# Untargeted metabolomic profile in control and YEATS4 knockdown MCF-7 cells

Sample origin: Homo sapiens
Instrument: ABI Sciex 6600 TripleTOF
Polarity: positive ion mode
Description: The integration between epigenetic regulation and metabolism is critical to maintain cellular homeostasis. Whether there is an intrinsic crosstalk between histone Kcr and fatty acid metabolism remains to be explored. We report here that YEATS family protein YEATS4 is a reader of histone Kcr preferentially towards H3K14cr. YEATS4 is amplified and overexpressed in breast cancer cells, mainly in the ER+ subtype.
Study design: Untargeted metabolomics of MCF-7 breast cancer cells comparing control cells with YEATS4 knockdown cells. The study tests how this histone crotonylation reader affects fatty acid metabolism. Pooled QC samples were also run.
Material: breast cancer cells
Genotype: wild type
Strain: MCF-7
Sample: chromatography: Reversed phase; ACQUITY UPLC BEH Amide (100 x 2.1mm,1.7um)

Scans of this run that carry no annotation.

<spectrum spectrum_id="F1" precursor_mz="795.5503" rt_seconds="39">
<m_z>313.2857 795.5524 385.2852 311.2716 785.5277 387.3016 339.3013 359.2741 312.2717 623.5263</m_z>
<intensity>100 88 85 80 75 60 40 27 23 19</intensity>
</spectrum>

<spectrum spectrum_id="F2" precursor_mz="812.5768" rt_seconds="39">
<m_z>313.2857 311.2766 385.2880 387.3016 339.3091 312.2667 795.5603 623.5228 386.2873 337.2825</m_z>
<intensity>100 69 68 49 39 21 18 17 11 10</intensity>
</spectrum>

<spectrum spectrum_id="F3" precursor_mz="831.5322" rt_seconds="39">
<m_z>831.5305 313.2857 385.2880 311.2766 387.3044 293.2419 339.3039 521.2884 386.2845 312.2766</m_z>
<intensity>100 12 10 7 4 3 3 3 3 2</intensity>
</spectrum>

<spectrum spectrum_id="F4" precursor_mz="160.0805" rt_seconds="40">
<m_z>144.0479 145.0583 84.0817 117.0664 75.9139 131.0695 54.0349 91.0517 96.9993 98.9076</m_z>
<intensity>100 44 23 23 15 15 8 8 8 8</intensity>
</spectrum>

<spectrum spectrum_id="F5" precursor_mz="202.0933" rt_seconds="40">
<m_z>160.0797 143.0779 145.0566 130.0690 132.0496 170.0618 115.0588 144.0479 117.0619 142.0644</m_z>
<intensity>100 42 42 25 16 15 14 14 11 11</intensity>
</spectrum>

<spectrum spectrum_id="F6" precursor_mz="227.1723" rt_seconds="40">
<m_z>43.0166 123.0827 107.0872 109.1035 93.0730 69.0353 71.0500 81.0742 97.0671 125.1006</m_z>
<intensity>100 96 96 84 81 80 69 69 69 69</intensity>
</spectrum>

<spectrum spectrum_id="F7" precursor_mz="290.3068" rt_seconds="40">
<m_z>288.3025 106.0889 88.0778 57.0702 71.0867 85.1041 290.3080 107.0944 70.0678 43.0553</m_z>
<intensity>100 70 41 19 16 15 14 11 10 5</intensity>
</spectrum>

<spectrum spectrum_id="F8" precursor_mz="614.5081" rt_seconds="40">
<m_z>415.2720 133.0868 89.0632 177.1161 614.5008 265.1763 55.0552 69.0703 597.4835 83.0859</m_z>
<intensity>100 66 65 43 31 18 16 16 14 13</intensity>
</spectrum>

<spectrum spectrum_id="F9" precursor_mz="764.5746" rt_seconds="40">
<m_z>311.2711 339.3034 634.4799 617.4551 177.1143 291.2378 337.2846 313.2878 247.2149 133.0900</m_z>
<intensity>100 96 33 26 14 10 9 6 6 6</intensity>
</spectrum>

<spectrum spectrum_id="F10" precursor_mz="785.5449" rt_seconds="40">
<m_z>785.5422 311.2711 339.2982 475.3030 285.2490 293.2367 386.2922 447.2149 385.2874 93.0730</m_z>
<intensity>100 6 6 2 2 2 2 2 1 1</intensity>
</spectrum>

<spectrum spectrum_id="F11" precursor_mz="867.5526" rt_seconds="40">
<m_z>867.5452 785.5422 385.2929 849.5462 383.2735 831.5333 311.2662 386.2922 387.2983 293.2367</m_z>
<intensity>100 97 97 22 20 15 13 13 13 10</intensity>
</spectrum>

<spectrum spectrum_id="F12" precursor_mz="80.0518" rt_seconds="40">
<m_z>80.0512 53.0416 51.0253 78.0359</m_z>
<intensity>100 31 5 5</intensity>
</spectrum>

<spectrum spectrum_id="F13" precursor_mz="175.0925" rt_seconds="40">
<m_z>132.0463 130.0690 157.0853 104.0534 158.0626 77.0434 103.0580 128.0558 146.0672 147.0642</m_z>
<intensity>100 49 16 13 13 8 8 8 8 5</intensity>
</spectrum>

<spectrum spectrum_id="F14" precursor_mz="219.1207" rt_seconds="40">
<m_z>160.0779 132.0835 159.0961 143.0779 142.0677 145.0532 170.0636 130.0658 144.0495 115.0558</m_z>
<intensity>100 23 15 14 12 11 10 8 7 6</intensity>
</spectrum>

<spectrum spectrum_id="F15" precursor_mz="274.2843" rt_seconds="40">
<m_z>106.0889 88.0765 57.0713 70.0655 71.0879 160.0832 85.1002 43.0572 132.0835 159.0979</m_z>
<intensity>100 45 23 20 19 15 12 9 9 9</intensity>
</spectrum>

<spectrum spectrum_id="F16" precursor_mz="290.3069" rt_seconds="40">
<m_z>290.3032 106.0875 108.0944 88.0778 107.0930 57.0702 89.0804 58.0758 86.1053 70.0666</m_z>
<intensity>100 74 39 38 35 22 19 18 16 14</intensity>
</spectrum>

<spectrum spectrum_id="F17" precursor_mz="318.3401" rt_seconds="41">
<m_z>290.3056 106.0889 108.0930 107.0973 57.0702 58.0747 70.0714 72.0867 88.0792 89.0804</m_z>
<intensity>100 63 36 27 18 18 18 18 18 18</intensity>
</spectrum>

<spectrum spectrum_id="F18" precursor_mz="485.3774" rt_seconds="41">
<m_z>485.3810 102.0959 184.1784 302.2037 133.1014 385.2819 89.0632 106.0889 123.1217 128.1066</m_z>
<intensity>100 20 10 8 2 2 1 1 1 1</intensity>
</spectrum>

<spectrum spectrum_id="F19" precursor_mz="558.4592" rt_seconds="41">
<m_z>558.4587 256.2743 485.3779 89.0605 102.0916 133.0868 302.2111 540.4496 556.7430</m_z>
<intensity>100 8 5 1 1 1 1 1 1</intensity>
</spectrum>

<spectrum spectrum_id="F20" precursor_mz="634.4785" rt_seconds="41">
<m_z>558.4621 617.4481 133.0884 634.4835 177.1180 291.2426 89.0645 491.3066 221.1464 85.1041</m_z>
<intensity>100 85 72 66 51 37 30 26 18 13</intensity>
</spectrum>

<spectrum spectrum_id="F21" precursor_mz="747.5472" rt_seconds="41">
<m_z>311.2711 339.3060 634.4835 617.4516 711.5179 747.5573 385.2929 575.5216 310.3173 313.2902</m_z>
<intensity>100 100 26 22 13 13 11 11 8 8</intensity>
</spectrum>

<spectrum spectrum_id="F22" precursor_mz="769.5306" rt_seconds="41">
<m_z>769.5264 311.2711 339.3060 431.2341 459.2602 751.5203 433.2619 597.5144 122.9315 313.2852</m_z>
<intensity>100 16 15 14 12 5 4 4 3 3</intensity>
</spectrum>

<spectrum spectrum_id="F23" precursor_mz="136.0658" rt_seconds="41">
<m_z>119.0394 136.0671 92.0266 94.0409 67.0323 109.0171 65.0146 77.0139 82.0415 91.0612</m_z>
<intensity>100 38 18 12 8 5 5 2 2 2</intensity>
</spectrum>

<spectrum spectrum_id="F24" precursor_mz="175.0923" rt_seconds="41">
<m_z>132.0465 130.0692 119.0363 104.0535 157.0801 77.0386 118.0677 158.0628 105.0364 136.0655</m_z>
<intensity>100 55 21 10 10 8 8 6 5 5</intensity>
</spectrum>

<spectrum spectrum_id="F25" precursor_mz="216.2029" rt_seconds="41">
<m_z>69.0715 55.0552 83.0860 79.0561 41.0397 81.0705 43.0554 97.1033 57.0724 95.0878</m_z>
<intensity>100 96 91 33 31 29 28 27 27 27</intensity>
</spectrum>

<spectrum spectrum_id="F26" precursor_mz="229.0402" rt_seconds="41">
<m_z>229.0406 201.0379 139.0571 183.0360 83.0873 187.0275 211.0409 55.0563 56.0630 67.0588</m_z>
<intensity>100 19 14 14 11 11 11 7 7 7</intensity>
</spectrum>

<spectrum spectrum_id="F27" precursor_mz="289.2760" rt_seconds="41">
<m_z>106.0890 88.0779 107.0931 57.0713 70.0679 71.0868 89.0805 43.0554 85.1029 72.0904</m_z>
<intensity>100 50 32 23 19 19 13 9 9 7</intensity>
</spectrum>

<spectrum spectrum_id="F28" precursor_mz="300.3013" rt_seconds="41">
<m_z>289.3035 106.0876 88.0766 57.0703 270.2907 71.0868 282.2924 107.0887 254.2964 60.0458</m_z>
<intensity>100 22 18 10 9 6 6 5 3 3</intensity>
</spectrum>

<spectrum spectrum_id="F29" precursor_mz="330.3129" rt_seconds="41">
<m_z>74.0618 60.0468 282.2901 270.2907 264.2825 56.0524 300.3088 72.0832 130.0916 294.2921</m_z>
<intensity>100 20 8 5 4 4 3 2 2 2</intensity>
</spectrum>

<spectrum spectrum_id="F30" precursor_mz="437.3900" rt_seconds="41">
<m_z>377.2722 74.0606 384.3367 385.3347 402.3581 282.2854 376.2792 403.3340 109.1036 121.1029</m_z>
<intensity>100 69 44 44 44 33 33 33 22 22</intensity>
</spectrum>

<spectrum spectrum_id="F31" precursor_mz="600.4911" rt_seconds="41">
<m_z>415.2668 133.0902 600.4972 89.0673 177.1182 257.2587 283.1833 314.2914 583.4692 184.9442</m_z>
<intensity>100 80 70 53 53 53 40 40 40 27</intensity>
</spectrum>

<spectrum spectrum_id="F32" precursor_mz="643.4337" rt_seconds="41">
<m_z>616.4191 352.1572 334.1512 278.1238 296.1344 545.4409 180.1441 339.3089</m_z>
<intensity>100 9 4 4 3 3 2 2</intensity>
</spectrum>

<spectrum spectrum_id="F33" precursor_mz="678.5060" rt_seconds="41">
<m_z>678.5095 661.4781 133.0885 291.2430 89.0620 177.1182 87.0456 535.3265 221.1466 335.2722</m_z>
<intensity>100 71 38 25 25 22 12 12 9 9</intensity>
</spectrum>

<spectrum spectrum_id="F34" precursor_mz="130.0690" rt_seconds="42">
<m_z>130.0708 77.0410 103.0582 53.0406 102.0520 128.0527 74.0231 84.0483 103.8486 41.0388</m_z>
<intensity>100 68 50 6 6 6 4 4 4 2</intensity>
</spectrum>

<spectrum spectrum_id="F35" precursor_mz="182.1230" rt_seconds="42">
<m_z>91.0571 103.0610 119.0547 130.0708 53.0396 67.0553 79.0536 82.0682 95.0521 96.0949</m_z>
<intensity>100 60 60 60 40 40 40 40 40 40</intensity>
</spectrum>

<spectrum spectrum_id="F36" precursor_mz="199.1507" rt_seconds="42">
<m_z>67.0565 109.1036 81.0705 55.0552 59.0502 95.0864 83.0886 43.0554 71.0501 119.0885</m_z>
<intensity>100 70 19 14 11 10 7 7 4 4</intensity>
</spectrum>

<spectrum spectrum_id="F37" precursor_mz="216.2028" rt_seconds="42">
<m_z>83.0873 55.0542 69.0704 57.0713 97.1033 81.0743 67.0553 107.0873 95.0878 79.0561</m_z>
<intensity>100 96 68 41 40 30 30 29 29 28</intensity>
</spectrum>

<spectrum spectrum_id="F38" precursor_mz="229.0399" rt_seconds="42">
<m_z>229.0406 69.0704 81.0705 201.0459 55.0563 67.0542 83.0860 93.0731 95.0823 107.0902</m_z>
<intensity>100 43 25 25 20 20 15 15 15 15</intensity>
</spectrum>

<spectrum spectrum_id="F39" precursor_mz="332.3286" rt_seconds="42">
<m_z>332.3297 88.0779 270.2884 150.1136 57.0703 70.0691 71.0868 132.1030 314.3188 43.0545</m_z>
<intensity>100 47 38 10 6 5 5 4 4 3</intensity>
</spectrum>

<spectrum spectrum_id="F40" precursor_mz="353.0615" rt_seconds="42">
<m_z>353.0571 332.3246 271.0838 180.1423 270.2953 55.0563 69.0739 95.0837 150.1171 273.1006</m_z>
<intensity>100 26 12 7 7 5 5 5 5 5</intensity>
</spectrum>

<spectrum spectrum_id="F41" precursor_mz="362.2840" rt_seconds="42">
<m_z>121.1014 353.0623 91.0531 93.0717 362.2877 72.0808 81.0743 82.0656 86.0976 94.0695</m_z>
<intensity>100 100 75 75 75 50 50 50 50 50</intensity>
</spectrum>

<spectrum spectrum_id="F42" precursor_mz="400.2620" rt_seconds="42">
<m_z>318.2477 400.2635 67.0576 81.0718 117.0757 119.0501 129.0757 132.0949 138.0959 169.1067</m_z>
<intensity>100 62 31 31 31 31 31 31 31 31</intensity>
</spectrum>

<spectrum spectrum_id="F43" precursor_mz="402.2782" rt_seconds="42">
<m_z>91.0558 105.0710 171.1211 366.2601 74.0255 79.0598 81.0693 87.0443 93.0717 95.0878</m_z>
<intensity>100 100 100 100 67 67 67 67 67 67</intensity>
</spectrum>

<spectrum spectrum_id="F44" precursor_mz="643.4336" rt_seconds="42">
<m_z>616.4260 352.1572 643.4327 545.4540 278.1309 334.1563 296.1344 379.1745 180.1404 380.2041</m_z>
<intensity>100 12 7 5 4 4 3 3 2 2</intensity>
</spectrum>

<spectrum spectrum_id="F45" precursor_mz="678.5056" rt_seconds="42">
<m_z>678.5058 661.4745 133.0869 89.0593 291.2405 177.1182 616.4260 221.1445 335.2671 85.1016</m_z>
<intensity>100 66 49 27 22 20 16 9 9 8</intensity>
</spectrum>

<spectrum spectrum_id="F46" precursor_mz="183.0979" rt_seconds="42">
<m_z>183.0970 115.0590 98.9861 142.0697 140.0533 168.0721 55.0198 60.0393 80.0501 80.9782</m_z>
<intensity>100 27 11 5 4 4 2 1 1 1</intensity>
</spectrum>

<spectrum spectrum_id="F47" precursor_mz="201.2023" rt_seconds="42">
<m_z>86.0977 69.0716 183.0970 88.1149 44.0506 41.0407 43.0545 55.0553 65.0418 67.0542</m_z>
<intensity>100 52 39 18 14 7 7 7 7 7</intensity>
</spectrum>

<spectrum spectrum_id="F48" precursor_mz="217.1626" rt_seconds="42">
<m_z>86.0977 69.0716 44.0524 43.0554 130.0709 167.0788 55.0574 83.0515 42.0352 45.0354</m_z>
<intensity>100 19 9 7 7 7 5 5 3 3</intensity>
</spectrum>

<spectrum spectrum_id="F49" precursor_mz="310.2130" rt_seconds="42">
<m_z>310.2163 180.0726 57.0714 86.0977 152.0779 168.0685 83.0874 85.0706 95.0851 99.0840</m_z>
<intensity>100 49 29 29 29 29 19 19 19 19</intensity>
</spectrum>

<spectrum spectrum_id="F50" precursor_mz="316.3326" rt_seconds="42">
<m_z>316.3279 106.0891 88.0793 83.0874 86.0977 43.0545 57.0735 69.0704 81.0731 85.1043</m_z>
<intensity>100 54 38 23 21 17 17 17 17 17</intensity>
</spectrum>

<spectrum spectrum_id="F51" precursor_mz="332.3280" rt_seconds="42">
<m_z>332.3248 88.0793 270.2863 150.1172 57.0703 71.0892 85.1030 132.1112 316.3304 69.0716</m_z>
<intensity>100 47 44 17 8 6 6 6 6 4</intensity>
</spectrum>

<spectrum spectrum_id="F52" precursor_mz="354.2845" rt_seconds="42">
<m_z>308.2664 332.3376 81.0719 91.0532 279.1281 105.0725 270.2840 336.2587 67.0554 70.0668</m_z>
<intensity>100 78 62 62 62 47 47 47 31 31</intensity>
</spectrum>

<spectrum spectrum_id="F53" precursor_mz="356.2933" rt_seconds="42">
<m_z>81.0719 310.2807 292.2802 338.2848 320.2694 67.0554 69.0716 74.0244 95.0865 262.2600</m_z>
<intensity>100 76 70 70 56 42 42 42 42 42</intensity>
</spectrum>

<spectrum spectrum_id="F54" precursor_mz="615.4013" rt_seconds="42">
<m_z>588.3818 352.1679 278.1193 447.3553 180.1424 324.1366 334.1566 152.1073 164.1219 221.0862</m_z>
<intensity>100 17 6 6 5 5 5 3 3 3</intensity>
</spectrum>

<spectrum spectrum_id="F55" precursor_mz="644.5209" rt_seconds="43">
<m_z>617.4283 133.0902 459.2941 588.3886 177.1202 89.0620 352.1679 627.5018 221.1405 257.2566</m_z>
<intensity>100 30 27 27 20 16 13 13 10 10</intensity>
</spectrum>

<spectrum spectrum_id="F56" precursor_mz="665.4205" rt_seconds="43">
<m_z>638.4130 617.4247 352.1679 278.1287 180.1443 296.1371 334.1566 567.4461 609.4295 644.5530</m_z>
<intensity>100 13 10 5 4 4 4 4 4 4</intensity>
</spectrum>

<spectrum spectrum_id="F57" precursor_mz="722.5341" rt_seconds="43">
<m_z>722.5340 705.5040 89.0607 133.0886 177.1146 291.2455 335.2776 638.4165 579.3387 221.1447</m_z>
<intensity>100 36 14 12 10 8 7 5 4 4</intensity>
</spectrum>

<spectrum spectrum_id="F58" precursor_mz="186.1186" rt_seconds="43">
<m_z>186.1177 82.0670 94.0669 100.0769 83.0515 85.0680 138.0977 55.0542 57.0724 67.0439</m_z>
<intensity>100 92 21 16 11 6 6 4 4 4</intensity>
</spectrum>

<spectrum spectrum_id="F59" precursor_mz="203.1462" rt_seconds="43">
<m_z>86.0977 132.0482 130.0693 44.0496 157.0838 43.0545 158.0646 69.0739 104.0507 186.1216</m_z>
<intensity>100 59 44 33 11 8 6 5 3 3</intensity>
</spectrum>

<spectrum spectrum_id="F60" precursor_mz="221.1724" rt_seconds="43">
<m_z>72.0821 105.0711 55.0563 61.0112 132.0482 86.0977 158.0646 130.0677 104.0536 122.1026</m_z>
<intensity>100 65 15 15 14 11 9 8 7 7</intensity>
</spectrum>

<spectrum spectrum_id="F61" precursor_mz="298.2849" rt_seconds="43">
<m_z>72.0821 136.0639 95.0892 105.0754 135.0854 81.0719 83.0874 57.0735 67.0542 69.0342</m_z>
<intensity>100 98 59 47 47 35 35 24 24 24</intensity>
</spectrum>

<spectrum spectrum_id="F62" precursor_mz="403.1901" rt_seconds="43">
<m_z>119.0533 105.0739 121.0659 147.0695 107.0844 129.0599 139.0058 157.1031 180.8259 185.0800</m_z>
<intensity>100 41 19 19 10 10 10 10 10 10</intensity>
</spectrum>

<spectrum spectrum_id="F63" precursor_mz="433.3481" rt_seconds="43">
<m_z>289.2272 271.2159 433.3504 253.2040 69.0727 97.0659 115.0741 161.1379 301.2644 73.0662</m_z>
<intensity>100 87 30 16 12 8 6 6 6 4</intensity>
</spectrum>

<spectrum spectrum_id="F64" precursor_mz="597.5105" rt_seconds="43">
<m_z>597.5154 311.2717 289.2224 313.2833 79.0574 133.1081 203.1858 237.2332 271.2113 433.3475</m_z>
<intensity>100 45 19 15 12 12 12 12 12 12</intensity>
</spectrum>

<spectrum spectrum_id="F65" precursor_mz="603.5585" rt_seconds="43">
<m_z>603.5562 265.2614 81.0706 95.0865 121.1015 83.0861 109.1066 247.2485 123.1188 97.1047</m_z>
<intensity>100 12 5 3 3 3 2 2 2 2</intensity>
</spectrum>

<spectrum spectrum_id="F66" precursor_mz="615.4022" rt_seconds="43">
<m_z>588.3818 603.5527 352.1653 278.1217 334.1514 517.4196 83.0886 180.1424 265.2637 311.2692</m_z>
<intensity>100 85 13 9 5 5 4 4 4 4</intensity>
</spectrum>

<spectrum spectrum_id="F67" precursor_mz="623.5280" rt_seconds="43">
<m_z>623.5335 588.3954 339.3066 95.0865 239.2462 67.0554 93.0704 97.1019 133.1048 145.1026</m_z>
<intensity>100 12 5 4 4 3 3 3 3 3</intensity>
</spectrum>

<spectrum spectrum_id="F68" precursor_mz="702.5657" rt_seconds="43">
<m_z>623.5300 702.5618 503.3232 89.0607 685.5420 133.0902 177.1202 221.1468 71.0880 81.0731</m_z>
<intensity>100 97 66 26 25 24 23 11 8 8</intensity>
</spectrum>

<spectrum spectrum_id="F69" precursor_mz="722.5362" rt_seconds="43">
<m_z>722.5340 705.5114 177.1183 133.0886 89.0607 291.2407 221.1468 131.0729 175.1004 335.2750</m_z>
<intensity>100 34 15 14 11 8 6 5 5 4</intensity>
</spectrum>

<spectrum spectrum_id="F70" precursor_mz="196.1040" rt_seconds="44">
<m_z>91.0571 136.0802 137.0640 119.0532 107.0524 113.0343 118.0677 109.0655 121.0333 147.0473</m_z>
<intensity>100 60 54 49 5 5 3 3 2 2</intensity>
</spectrum>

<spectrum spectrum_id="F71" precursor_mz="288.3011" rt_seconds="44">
<m_z>106.0890 288.3004 88.0779 136.0819 57.0703 91.0558 137.0624 70.0679 71.0868 119.0517</m_z>
<intensity>100 87 49 35 34 30 26 26 26 14</intensity>
</spectrum>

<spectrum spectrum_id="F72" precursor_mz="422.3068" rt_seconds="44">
<m_z>256.2723 422.3013 261.0323 193.0526 355.0827 274.2887 149.0274 274.1095 230.2566 273.0959</m_z>
<intensity>100 44 42 20 14 13 9 9 6 4</intensity>
</spectrum>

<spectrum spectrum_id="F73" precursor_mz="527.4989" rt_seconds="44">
<m_z>527.4993 271.2481 509.4867 256.2723 300.3039 60.0436 422.2984 282.2853 318.3129 491.4784</m_z>
<intensity>100 40 12 9 8 8 6 6 5 4</intensity>
</spectrum>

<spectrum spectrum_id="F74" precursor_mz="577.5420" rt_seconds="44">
<m_z>577.5435 95.0891 239.2439 265.2612 109.1036 81.0705 71.0868 97.1032 83.0873 85.1016</m_z>
<intensity>100 3 3 3 3 2 2 2 2 1</intensity>
</spectrum>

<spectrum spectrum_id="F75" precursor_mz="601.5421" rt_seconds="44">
<m_z>577.5435 601.5411 95.0878 81.0718 263.2440 265.2589 239.2504 109.1036</m_z>
<intensity>100 64 5 3 3 3 3 2</intensity>
</spectrum>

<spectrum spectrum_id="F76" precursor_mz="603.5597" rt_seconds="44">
<m_z>603.5592 265.2612 81.0718 95.0878 601.5411 83.0873 135.1212 97.1032 109.1022 247.2483</m_z>
<intensity>100 6 2 2 2 2 2 2 1 1</intensity>
</spectrum>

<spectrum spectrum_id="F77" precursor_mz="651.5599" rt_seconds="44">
<m_z>603.5626 651.5611 265.2612</m_z>
<intensity>100 35 5</intensity>
</spectrum>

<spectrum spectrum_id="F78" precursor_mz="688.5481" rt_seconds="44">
<m_z>651.5647 688.5437 503.3166 671.5172 133.0901 89.0633 177.1126 221.1466 257.2587 85.1081</m_z>
<intensity>100 62 39 38 28 27 15 15 11 8</intensity>
</spectrum>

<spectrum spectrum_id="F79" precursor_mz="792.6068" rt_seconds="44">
<m_z>603.5523 339.3089 575.5357</m_z>
<intensity>100 3 2</intensity>
</spectrum>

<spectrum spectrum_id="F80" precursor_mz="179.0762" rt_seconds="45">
<m_z>137.0640 119.0547 136.0245 46.9192 59.0308 68.0556 73.0325 86.9971 91.0558 107.0553</m_z>
<intensity>100 67 67 33 33 33 33 33 33 33</intensity>
</spectrum>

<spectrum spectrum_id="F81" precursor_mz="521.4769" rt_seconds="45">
<m_z>521.4775 95.0891 109.1036 123.1203 81.0718 83.0873 71.0892 85.1016 237.2287 69.0715</m_z>
<intensity>100 14 10 9 9 9 8 6 6 6</intensity>
</spectrum>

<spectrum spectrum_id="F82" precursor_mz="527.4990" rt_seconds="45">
<m_z>527.4962 521.4711 271.2527 509.4804 300.2942 318.3129 60.0458 210.1965 229.2363 265.2681</m_z>
<intensity>100 46 27 10 9 8 6 4 4 4</intensity>
</spectrum>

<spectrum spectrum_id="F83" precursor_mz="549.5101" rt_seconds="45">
<m_z>549.5118 95.0878 81.0731 211.2124 83.0873 109.1051 123.1203 97.1033 69.0727 85.1029</m_z>
<intensity>100 5 5 4 4 4 3 3 3 3</intensity>
</spectrum>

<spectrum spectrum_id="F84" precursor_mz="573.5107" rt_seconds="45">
<m_z>573.5079 549.5118 95.0864 237.2309 121.1045 109.1036 81.0731 135.1196 123.1187 546.3439</m_z>
<intensity>100 98 12 8 8 7 6 4 4 3</intensity>
</spectrum>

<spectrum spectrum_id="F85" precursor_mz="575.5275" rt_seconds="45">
<m_z>575.5290 95.0878 265.2613 237.2287 81.0718 83.0873 121.1029 135.1196 97.1046 123.1203</m_z>
<intensity>100 4 3 3 3 3 2 2 2 2</intensity>
</spectrum>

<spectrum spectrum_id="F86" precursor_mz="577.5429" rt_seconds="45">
<m_z>577.5436 575.5290 95.0878 265.2635 239.2461 83.0873 81.0718 109.1051 71.0868 97.1019</m_z>
<intensity>100 6 3 3 3 2 2 2 2 1</intensity>
</spectrum>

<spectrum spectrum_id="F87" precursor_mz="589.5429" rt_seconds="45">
<m_z>577.5402 589.5410 265.2658 95.0878</m_z>
<intensity>100 15 2 2</intensity>
</spectrum>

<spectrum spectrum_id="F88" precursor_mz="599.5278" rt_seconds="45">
<m_z>599.5264 313.2881 589.5479 81.0705 95.0864 109.1036 203.1857 121.1045 91.0558 71.0880</m_z>
<intensity>100 32 27 11 11 10 9 5 5 4</intensity>
</spectrum>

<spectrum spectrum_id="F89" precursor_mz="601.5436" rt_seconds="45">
<m_z>601.5446 599.5264 81.0731 313.2831 95.0891 265.2658 263.2463 93.0717 97.1033 135.1196</m_z>
<intensity>100 11 5 5 5 4 4 3 3 2</intensity>
</spectrum>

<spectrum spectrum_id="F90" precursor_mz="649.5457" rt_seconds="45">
<m_z>601.5377 274.2026 135.1229 81.0756 339.2934 57.0756 67.0553 83.0566 91.0558 95.0837</m_z>
<intensity>100 29 16 12 12 8 8 8 8 8</intensity>
</spectrum>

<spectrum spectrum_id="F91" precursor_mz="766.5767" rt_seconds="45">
<m_z>577.5402 766.5711 749.5306</m_z>
<intensity>100 13 3</intensity>
</spectrum>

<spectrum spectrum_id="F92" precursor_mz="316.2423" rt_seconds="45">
<m_z>212.2451 270.2399 316.2452 69.0739 83.0873 87.0286 95.0905 81.0718 116.0545 109.1022</m_z>
<intensity>100 54 50 46 42 37 33 31 26 20</intensity>
</spectrum>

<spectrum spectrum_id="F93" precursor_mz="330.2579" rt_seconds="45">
<m_z>226.2649 86.0989 284.2509 157.1365 95.0850 67.0542 69.0704 87.0273 83.0847 330.2552</m_z>
<intensity>100 65 51 40 37 36 36 34 31 30</intensity>
</spectrum>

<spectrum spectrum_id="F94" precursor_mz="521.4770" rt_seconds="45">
<m_z>521.4775 97.1019 95.0864 109.1036 71.0868 211.2165 83.0886 81.0718 123.1187 57.0703</m_z>
<intensity>100 14 13 11 10 8 8 8 7 7</intensity>
</spectrum>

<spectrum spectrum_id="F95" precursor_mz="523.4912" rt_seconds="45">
<m_z>523.4885 521.4839 95.0864 71.0868 211.2083 85.1055 109.1022 239.2482 57.0713 81.0705</m_z>
<intensity>100 27 20 15 14 9 9 9 9 8</intensity>
</spectrum>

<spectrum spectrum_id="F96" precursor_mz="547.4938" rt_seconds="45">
<m_z>547.4942 237.2309 523.4949 121.1029 81.0743 109.1036 95.0878 83.0860 135.1196 69.0704</m_z>
<intensity>100 10 9 8 7 7 6 6 5 4</intensity>
</spectrum>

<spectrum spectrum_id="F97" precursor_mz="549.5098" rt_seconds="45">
<m_z>549.5085 95.0878 81.0718 97.1033 547.4975 109.1022 211.2104 83.0873 71.0880 57.0713</m_z>
<intensity>100 9 7 6 5 5 5 4 4 4</intensity>
</spectrum>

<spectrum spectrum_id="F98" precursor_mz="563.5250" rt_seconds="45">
<m_z>549.5052 563.5223 123.1203 247.2483 95.0891 109.1051 69.0715 81.0705 97.1005 239.2439</m_z>
<intensity>100 53 8 6 6 4 4 4 4 4</intensity>
</spectrum>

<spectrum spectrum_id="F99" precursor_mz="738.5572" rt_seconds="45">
<m_z>549.5052 563.5289 311.2690 521.4839 548.4976 566.4954 294.2053 547.4975 547.8000 720.5139</m_z>
<intensity>100 9 5 3 3 3 2 2 2 2</intensity>
</spectrum>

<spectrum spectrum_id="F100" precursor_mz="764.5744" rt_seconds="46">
<m_z>575.5223 549.5085 339.2960 592.5374 311.2789 285.2494 439.3654 738.5441</m_z>
<intensity>100 16 5 5 3 2 2 2</intensity>
</spectrum>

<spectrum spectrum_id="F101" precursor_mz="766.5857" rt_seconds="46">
<m_z>577.5436 575.5391 313.2831 749.5191 594.5403 576.5342</m_z>
<intensity>100 7 4 4 3 2</intensity>
</spectrum>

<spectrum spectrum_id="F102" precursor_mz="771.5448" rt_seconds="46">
<m_z>771.5519 577.5402 195.0082 599.5161 766.5594 749.5345 339.2934 468.4347 753.5104 769.1959</m_z>
<intensity>100 47 37 8 5 3 2 2 2 2</intensity>
</spectrum>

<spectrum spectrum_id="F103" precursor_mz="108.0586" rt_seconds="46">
<m_z>81.0465 54.0350</m_z>
<intensity>100 16</intensity>
</spectrum>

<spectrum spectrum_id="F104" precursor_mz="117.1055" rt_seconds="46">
<m_z>44.0133 72.0463 74.0969 58.0298 81.0478 43.0167 46.0645 75.0581 89.0408 40.0100</m_z>
<intensity>100 40 31 23 23 14 9 9 9 5</intensity>
</spectrum>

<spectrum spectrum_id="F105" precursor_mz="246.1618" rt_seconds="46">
<m_z>58.9962 81.0731 142.1651 69.0704 87.0273 67.0554 83.0886 76.0231 55.0553 200.1522</m_z>
<intensity>100 98 91 86 65 59 55 52 52 34</intensity>
</spectrum>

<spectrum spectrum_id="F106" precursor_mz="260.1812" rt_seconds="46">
<m_z>144.0869 72.0821 58.9952 156.1797 55.0553 81.0718 83.0861 69.0716 87.0273 67.0565</m_z>
<intensity>100 46 35 33 27 26 18 18 18 15</intensity>
</spectrum>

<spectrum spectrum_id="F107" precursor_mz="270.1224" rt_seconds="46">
<m_z>270.1222 242.1285 252.1094 123.0704 105.0350 224.1118 150.0586 138.0597 240.1099 91.0558</m_z>
<intensity>100 61 32 26 23 18 16 10 5 5</intensity>
</spectrum>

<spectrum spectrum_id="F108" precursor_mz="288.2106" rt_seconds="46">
<m_z>184.2111 95.0864 87.0260 69.0716 106.0876 242.2029 81.0706 83.0861 270.2793 109.1037</m_z>
<intensity>100 62 48 29 29 27 26 25 23 22</intensity>
</spectrum>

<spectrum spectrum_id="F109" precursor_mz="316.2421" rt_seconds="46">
<m_z>243.0961 212.2472 86.0963 95.0864 69.0716 143.1236 184.2092 299.1289 288.3029 87.0260</m_z>
<intensity>100 83 77 76 72 67 55 46 35 34</intensity>
</spectrum>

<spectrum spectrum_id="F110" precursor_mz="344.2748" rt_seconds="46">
<m_z>240.2733 344.2742 298.2691 83.0873 91.0558 109.1037 81.0718 69.0727 97.1033 101.0451</m_z>
<intensity>100 95 59 52 52 49 37 30 30 30</intensity>
</spectrum>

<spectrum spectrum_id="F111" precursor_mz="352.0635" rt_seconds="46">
<m_z>154.0443 125.0176 81.0744 200.0568 123.1219 135.1180 250.9971 69.0727 88.0397 93.0758</m_z>
<intensity>100 37 11 11 6 6 6 4 4 4</intensity>
</spectrum>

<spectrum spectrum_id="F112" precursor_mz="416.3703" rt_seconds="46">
<m_z>416.3646 256.2680 202.1155 216.1284 86.1003 123.1234 57.0724 73.0290 89.0633 95.0878</m_z>
<intensity>100 54 26 19 15 15 11 11 11 11</intensity>
</spectrum>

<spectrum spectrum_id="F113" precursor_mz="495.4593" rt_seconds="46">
<m_z>71.0880 416.3732 495.4654 109.1008 69.0716 84.0470 86.0989 89.0647 95.0905 104.0823</m_z>
<intensity>100 78 78 47 31 31 31 31 31 31</intensity>
</spectrum>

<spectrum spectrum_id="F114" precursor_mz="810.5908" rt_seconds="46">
<m_z>810.6027 793.5677 208.8235 227.2131 376.2630 382.2486 495.4623 638.5406 641.5557 649.4610</m_z>
<intensity>100 30 12 12 12 12 12 12 12 12</intensity>
</spectrum>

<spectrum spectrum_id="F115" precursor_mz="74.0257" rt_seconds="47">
<m_z>46.0674 42.0342 43.0185 44.0506 58.0319 56.0556 45.2441 59.0427 59.1821 59.4234</m_z>
<intensity>100 75 75 75 75 50 25 25 25 25</intensity>
</spectrum>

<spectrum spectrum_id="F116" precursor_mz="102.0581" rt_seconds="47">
<m_z>56.0504 74.0243 43.0176 84.0470 60.0447 41.0407 44.0506 46.0292 42.0342 58.0651</m_z>
<intensity>100 75 34 22 18 16 15 12 5 5</intensity>
</spectrum>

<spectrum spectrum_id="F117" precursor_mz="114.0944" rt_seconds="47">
<m_z>41.0416 42.0342 44.0506 74.0256 55.0584 68.0522 69.0704 79.0586 96.0840 114.0947</m_z>
<intensity>100 100 100 100 67 67 67 67 67 67</intensity>
</spectrum>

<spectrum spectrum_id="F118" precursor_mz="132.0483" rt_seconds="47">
<m_z>72.0463 77.0411 41.0407 43.0563 44.0506 62.9318 69.0704 86.0976 104.0536 53.0386</m_z>
<intensity>100 44 23 23 23 17 17 17 17 11</intensity>
</spectrum>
